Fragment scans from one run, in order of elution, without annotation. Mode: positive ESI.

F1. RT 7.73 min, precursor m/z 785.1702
604.594   100; 605.601   54; 265.272   49; 264.268   48; 622.609   45; 623.616   41; 603.590   31; 266.277   16; 606.614   16; 184.073   16; 644.590   15; 602.582   11; 643.587   9; 621.599   8; 252.269   8; 607.612   8; 782.143   8; 253.273   7; 642.580   6; 783.137   6; 592.609   5; 283.286   5

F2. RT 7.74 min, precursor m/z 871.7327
813.684   100; 871.734   16; 184.073   15

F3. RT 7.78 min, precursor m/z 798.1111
779.659   100; 617.604   40; 780.659   34; 618.613   26; 636.627   24; 657.574   23; 262.252   20; 263.256   15; 599.594   11; 616.599   8; 635.622   8; 184.073   5; 602.581   3

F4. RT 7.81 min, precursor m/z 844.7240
809.667   100; 827.676   56; 659.594   41; 647.616   27; 768.660   24; 629.603   20; 184.073   19; 786.659   7; 606.609   6; 646.615   6; 767.652   4; 185.076   4; 605.607   4; 617.609   3; 628.599   3

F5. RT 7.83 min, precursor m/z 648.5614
630.616   100; 264.269   41; 612.604   13; 282.279   7; 252.268   4

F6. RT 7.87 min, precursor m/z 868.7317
868.731   100; 792.669   39; 630.616   17; 810.681   12; 264.267   4; 612.605   4; 59.064   4; 648.627   3; 865.956   1

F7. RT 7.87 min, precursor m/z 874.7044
689.643   100; 816.647   37; 184.073   4

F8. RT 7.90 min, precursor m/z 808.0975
628.605   100; 646.616   46; 262.253   37; 667.617   32; 419.353   28; 390.284   21; 616.600   19; 790.637   19; 184.075   15; 264.266   13; 630.620   11; 806.068   9; 749.624   8; 630.599   7; 645.598   7; 808.109   6; 245.226   6; 789.645   4; 616.628   4; 250.253   4

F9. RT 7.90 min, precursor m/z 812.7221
794.675   100; 632.623   36; 631.621   12; 614.614   12; 264.268   12; 265.271   11; 650.634   5; 630.615   5; 266.274   4; 613.608   4; 753.592   3

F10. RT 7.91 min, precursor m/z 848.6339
790.667   100; 663.623   52; 707.597   18; 184.073   15; 662.614   10; 661.616   6; 789.687   5; 831.704   4; 832.653   4

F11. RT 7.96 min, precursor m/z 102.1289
102.129   100; 60.048   79; 60.085   23; 74.097   4; 58.068   3

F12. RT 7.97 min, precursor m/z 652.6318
634.613   100; 652.632   71; 616.599   35; 264.268   34; 604.601   9; 381.299   9; 252.269   7; 59.064   6; 282.278   4; 547.468   4

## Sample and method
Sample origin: Mus musculus
Study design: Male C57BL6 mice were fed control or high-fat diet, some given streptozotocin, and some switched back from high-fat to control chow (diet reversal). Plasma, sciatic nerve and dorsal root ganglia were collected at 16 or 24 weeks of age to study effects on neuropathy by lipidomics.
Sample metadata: strain: C57BL/6; time: 24 weeks of age; material: dorsal root ganglia; treatment: high-fat diet
Title: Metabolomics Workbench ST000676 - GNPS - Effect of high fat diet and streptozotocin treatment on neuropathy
